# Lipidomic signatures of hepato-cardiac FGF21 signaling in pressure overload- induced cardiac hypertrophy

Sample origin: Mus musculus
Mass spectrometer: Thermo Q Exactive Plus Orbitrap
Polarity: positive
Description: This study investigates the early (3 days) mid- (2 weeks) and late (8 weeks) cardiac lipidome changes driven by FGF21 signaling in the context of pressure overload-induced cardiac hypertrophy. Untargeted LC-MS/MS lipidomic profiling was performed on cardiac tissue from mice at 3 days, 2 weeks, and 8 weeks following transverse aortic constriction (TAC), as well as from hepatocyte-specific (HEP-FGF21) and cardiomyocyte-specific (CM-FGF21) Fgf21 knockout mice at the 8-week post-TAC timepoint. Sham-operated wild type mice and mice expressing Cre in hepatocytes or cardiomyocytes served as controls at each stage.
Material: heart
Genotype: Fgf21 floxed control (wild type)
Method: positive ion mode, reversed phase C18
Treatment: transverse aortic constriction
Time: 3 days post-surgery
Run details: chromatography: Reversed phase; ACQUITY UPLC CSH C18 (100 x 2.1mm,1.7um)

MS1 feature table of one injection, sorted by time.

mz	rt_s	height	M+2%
195.123	16	1.5e5	-
227.206	31	1.2e6	-
442.336	31	6.9e5	-
218.138	33	1.6e6	-
302.196	33	1.3e6	-
328.196	33	7.6e5	-
158.154	33	7.4e5	-
372.222	33	7.1e5	-
160.133	33	7.0e5	-
184.169	33	7.0e5	-
176.128	33	5.5e5	-
164.107	33	3.3e5	-
228.159	33	3.3e5	-
298.185	33	2.7e5	-
258.170	33	2.4e5	-
288.216	35	1.2e6	-
567.364	35	9.6e5	-
330.227	35	8.4e5	-
577.372	35	7.0e5	-
260.185	35	6.6e5	-
344.242	35	4.2e5	-
182.190	35	3.9e5	-
222.149	35	3.3e5	-
180.138	35	3.2e5	-
226.159	35	2.8e5	-
240.180	35	2.6e5	-
274.201	35	2.2e5	-
239.128	35	2.1e5	-
211.133	35	1.7e5	-
185.128	35	1.7e5	-
180.102	35	1.7e5	-
198.149	35	1.6e5	-
274.164	35	1.5e5	-
165.091	35	1.3e5	-
342.227	35	1.2e5	-
328.211	35	1.2e5	-
209.117	35	8.7e4	-
314.232	37	1.5e6	-
376.268	37	1.2e6	-
172.063	37	8.9e5	-
358.258	37	7.8e5	-
284.046	37	7.4e5	25
174.160	37	6.5e5	-
286.237	37	4.7e5	-
156.149	37	4.1e5	-
265.015	37	4.1e5	-
226.180	37	3.8e5	-
332.243	37	3.1e5	-
302.232	37	3.0e5	-
303.077	37	2.9e5	-
241.999	37	2.9e5	-
328.248	37	2.3e5	-
244.190	37	2.0e5	-
370.258	37	1.8e5	-
167.107	37	1.8e5	-
356.243	37	1.7e5	-
157.133	37	1.7e5	-
211.092	37	1.6e5	-
346.258	37	1.5e5	-
318.227	37	1.4e5	-
261.030	37	1.4e5	-
372.274	37	1.3e5	-
202.129	37	1.1e5	-
181.122	37	1.0e5	-
227.127	37	9.8e4	-
237.148	37	8.6e4	-
389.254	39	1.5e6	-
228.195	39	1.2e6	-
384.274	39	6.8e5	-
540.029	39	5.2e5	-
809.539	39	3.2e5	-
195.138	39	2.2e5	-
304.211	39	1.7e5	-
358.222	39	1.5e5	-
166.123	39	1.0e5	-
382.258	39	9.5e4	-
253.179	39	9.3e4	-
398.290	39	6.9e4	-
360.274	41	6.7e5	-
362.268	41	5.3e5	-
479.309	41	3.6e5	-
330.263	41	3.0e5	-
327.008	41	2.2e5	-
329.005	41	2.2e5	-
255.159	41	2.1e5	-
396.274	41	1.3e5	-
237.185	41	1.1e5	-
201.232	41	8.7e4	-
328.284	41	6.9e4	-
380.279	41	6.6e4	-
386.290	43	1.7e6	-
495.342	43	6.3e5	-
386.253	43	2.4e5	-
314.196	43	2.2e5	-
171.138	43	1.8e5	-
374.289	43	1.3e5	-
378.212	43	1.0e5	-
255.195	43	9.6e4	-
314.268	43	9.1e4	-
362.289	45	3.0e5	-
356.279	45	2.8e5	-
209.153	45	2.5e5	-
634.421	45	2.4e5	-
270.315	45	2.1e5	-
476.305	45	1.9e5	-
476.319	45	1.9e5	-
223.169	45	1.6e5	-
444.368	45	1.5e5	-
283.190	45	1.3e5	-
430.279	45	1.1e5	-
261.184	45	8.7e4	-
269.211	45	8.7e4	-
430.316	45	8.1e4	-
394.295	48	1.7e6	-
348.325	48	1.6e6	-
288.289	48	1.2e6	-
438.321	48	9.9e5	-
214.253	48	3.7e5	-
316.284	48	1.5e5	-
297.242	48	1.1e5	-
358.295	49	6.9e5	-
454.388	49	3.3e5	-
400.269	49	2.6e5	-
244.263	49	2.4e5	-
360.310	49	1.6e5	-
295.226	49	1.4e5	-
501.408	49	8.4e4	-
277.216	49	7.1e4	-
230.247	51	1.7e6	-
408.347	51	1.4e6	-
542.324	51	9.2e5	-
321.242	51	8.7e5	-
388.211	51	7.8e5	-
163.075	51	7.8e5	-
382.295	51	5.8e5	-
319.226	51	5.1e5	-
420.310	51	3.7e5	-
366.300	51	3.5e5	-
366.292	51	2.9e5	-
272.258	51	2.8e5	-
256.263	51	1.8e5	-
406.331	51	1.8e5	-
394.331	51	1.6e5	-
364.284	51	1.4e5	-
356.315	51	7.2e4	-
578.039	53	1.3e6	-
446.325	53	9.2e5	-
866.555	53	7.2e5	-
518.324	53	5.6e5	-
433.781	53	3.7e5	-
291.231	53	1.8e5	-
402.320	53	1.6e5	-
704.515	53	1.5e5	-
748.541	53	1.4e5	-
374.341	55	1.1e6	-
280.263	55	4.6e5	-
256.299	55	4.2e5	-
296.258	55	4.1e5	-
384.310	55	3.7e5	-
390.321	55	3.7e5	-
436.305	55	3.7e5	-
572.436	55	2.7e5	-
616.463	55	2.7e5	-
327.252	55	1.8e5	-
660.488	55	1.8e5	-
269.247	55	1.8e5	-
404.336	55	1.4e5	-
318.315	55	9.5e4	-
456.394	55	7.7e4	-
420.295	55	7.5e4	-
510.282	57	1.1e6	-
399.250	57	7.7e5	-
468.308	57	6.6e5	-
300.325	57	5.3e5	-
486.355	57	5.0e5	-
205.086	57	4.7e5	-
376.356	57	4.5e5	-
484.384	57	4.5e5	-
298.273	57	3.0e5	-
528.410	57	2.9e5	-
500.371	57	2.0e5	-
466.352	57	2.0e5	-
289.216	57	1.3e5	-
472.341	59	1.3e6	-
355.283	59	1.2e6	-
425.774	59	1.2e6	-
432.367	59	6.4e5	-
444.331	59	6.1e5	-
395.276	59	5.9e5	-
417.332	59	5.2e5	-
440.357	59	4.8e5	-
396.331	59	4.7e5	-
373.294	59	3.5e5	-
400.305	59	3.4e5	-
184.073	59	3.3e5	-
431.347	59	2.9e5	-
428.336	59	2.7e5	-
314.305	59	2.7e5	-
374.325	59	2.5e5	-
357.299	59	2.4e5	-
200.201	59	2.3e5	-
474.415	59	2.2e5	-
184.071	59	1.8e5	-
542.426	59	1.7e5	-
446.383	59	1.5e5	-
460.399	59	1.2e5	-
316.320	59	1.0e5	-
408.394	59	9.9e4	-
346.346	59	9.3e4	-
502.292	61	1.2e6	-
722.504	61	1.2e6	-
570.355	61	1.0e6	-
242.284	61	3.4e5	-
352.305	61	3.2e5	-
588.314	61	3.0e5	-
380.336	61	2.2e5	-
482.420	61	1.4e5	-
422.383	61	8.2e4	-
370.331	61	6.9e4	-
678.478	63	1.6e6	-
542.321	63	1.4e6	-
521.990	63	5.9e5	-
505.077	63	2.4e5	-
558.295	63	2.1e5	-
604.292	63	1.6e5	-
339.288	63	1.6e5	-
336.309	63	1.5e5	-
410.326	63	1.2e5	-
610.296	63	1.2e5	-
462.305	63	1.1e5	-
165.147	63	7.2e4	-
187.180	63	7.2e4	-
304.211	63	6.7e4	-
434.274	63	6.6e4	-
478.292	64	1.1e6	-
482.323	64	1.1e6	-
672.432	64	4.9e5	-
474.357	64	3.6e5	-
504.826	64	3.4e5	-
611.377	64	3.1e5	-
1008.144	64	2.0e5	-
504.575	64	1.9e5	-
368.291	64	1.2e5	-
285.221	64	7.6e4	-
394.323	64	7.1e4	-
390.336	66	1.4e6	-
386.326	66	1.2e6	-
258.279	66	7.9e5	-
404.352	66	6.0e5	-
348.289	66	5.2e5	-
780.510	66	3.1e5	-
343.331	66	3.0e5	-
574.431	66	2.7e5	-
280.263	66	2.6e5	-
376.320	66	1.4e5	-
357.347	66	1.3e5	-
384.346	66	1.3e5	-
245.190	66	9.2e4	-
410.347	66	8.6e4	-
284.294	66	7.7e4	-
170.096	66	7.0e4	-
530.405	68	6.9e5	-
468.368	68	6.8e5	-
736.484	68	5.0e5	-
225.221	68	2.0e5	-
287.236	68	1.9e5	-
330.300	68	1.1e5	-
737.567	68	8.7e4	-
305.247	69	1.1e6	-
486.379	69	1.1e6	-
692.458	69	1.0e6	-
392.352	69	6.0e5	-
326.378	69	5.4e5	-
350.305	69	4.0e5	-
508.339	69	3.1e5	-
618.421	69	2.7e5	-
406.368	69	2.7e5	-
500.394	69	2.3e5	-
430.352	69	1.8e5	-
496.420	69	9.2e4	-
378.336	69	8.5e4	-
648.432	71	1.4e6	-
450.357	71	1.0e6	-
282.279	71	9.9e5	-
412.342	71	6.6e5	-
397.295	71	4.1e5	-
574.394	71	4.0e5	-
456.368	71	3.0e5	-
484.399	71	2.9e5	-
384.394	71	2.7e5	-
531.320	71	1.8e5	-
632.436	71	1.4e5	-
470.384	71	1.4e5	-
428.336	71	8.6e4	-
370.295	72	1.5e6	-
530.368	72	5.3e5	-
227.127	72	1.4e5	-
560.378	74	1.4e6	-
284.330	74	6.7e5	-
486.343	74	3.6e5	-
330.336	74	3.0e5	-
600.467	74	2.1e5	-
572.370	74	2.0e5	-
588.411	74	1.7e5	-
644.494	74	1.4e5	-
514.374	74	1.1e5	-
344.315	74	9.3e4	-
410.410	74	7.1e4	-
543.342	76	1.7e6	-
572.393	76	1.6e6	-
554.392	76	1.3e6	-
534.294	76	1.1e6	-
558.378	76	7.1e5	-
580.360	76	6.4e5	-
184.073	76	4.8e5	-
564.313	76	4.4e5	-
478.328	76	4.0e5	-
580.291	76	3.4e5	-
556.441	76	2.3e5	-
442.315	76	2.2e5	-
599.261	76	2.0e5	-
184.071	76	1.8e5	-
516.332	76	1.8e5	-
516.389	76	1.3e5	-
628.499	76	8.4e4	-
185.184	76	7.9e4	-
342.212	76	7.4e4	-
302.304	78	9.2e5	-
516.352	78	9.0e5	-
616.049	78	4.6e5	-
696.444	78	3.0e5	-
923.570	78	2.7e5	-
512.415	78	2.7e5	-
658.509	78	2.6e5	-
544.383	78	2.1e5	-
580.408	78	1.4e5	-
355.288	78	1.3e5	-
328.233	78	7.0e4	-
544.337	80	1.5e6	-
548.371	80	6.0e5	-
652.418	80	5.6e5	-
468.389	80	2.9e5	-
614.483	80	2.5e5	-
398.290	80	2.2e5	-
560.310	80	2.0e5	-
273.228	80	1.9e5	-
575.370	80	1.2e5	-
705.770	80	1.1e5	-
590.329	80	9.3e4	-
472.363	80	6.9e4	-
372.347	81	4.2e5	-
472.326	81	3.8e5	-
195.122	81	2.0e5	-
575.620	81	1.9e5	-
476.274	81	1.9e5	-
500.357	81	1.8e5	-
766.824	81	1.7e5	-
446.383	81	1.3e5	-
622.371	81	1.1e5	-
606.307	81	9.8e4	-
1150.235	81	8.2e4	-
384.347	81	6.9e4	-
342.336	82	1.2e6	-
608.392	82	9.1e5	27
270.315	82	3.1e5	-
570.457	82	2.9e5	-
424.363	82	2.5e5	-
167.013	82	1.1e5	-
480.308	83	1.1e6	-
540.366	83	6.2e5	-
336.325	83	2.8e5	-
439.425	83	1.9e5	-
646.408	83	1.4e5	-
399.394	83	1.2e5	-
428.299	83	6.8e4	-
420.311	83	6.8e4	-
470.384	84	6.3e5	-
352.321	84	4.1e5	-
526.431	84	2.7e5	-
380.337	84	1.6e5	-
397.378	84	1.2e5	-
408.368	84	1.1e5	-
273.221	84	1.1e5	-
410.374	84	1.0e5	-
453.441	84	8.9e4	-
256.299	84	7.8e4	-
186.044	84	7.5e4	-
681.343	86	1.0e6	-
480.344	86	8.9e5	-
695.358	86	8.6e5	-
564.366	86	7.6e5	29
710.394	87	9.2e5	-
752.404	87	3.1e5	-
659.287	87	2.7e5	-
482.405	87	2.7e5	-
668.347	87	2.2e5	-
195.122	87	1.8e5	-
364.341	87	6.7e4	-
379.284	88	1.0e5	-
401.266	88	8.7e4	-
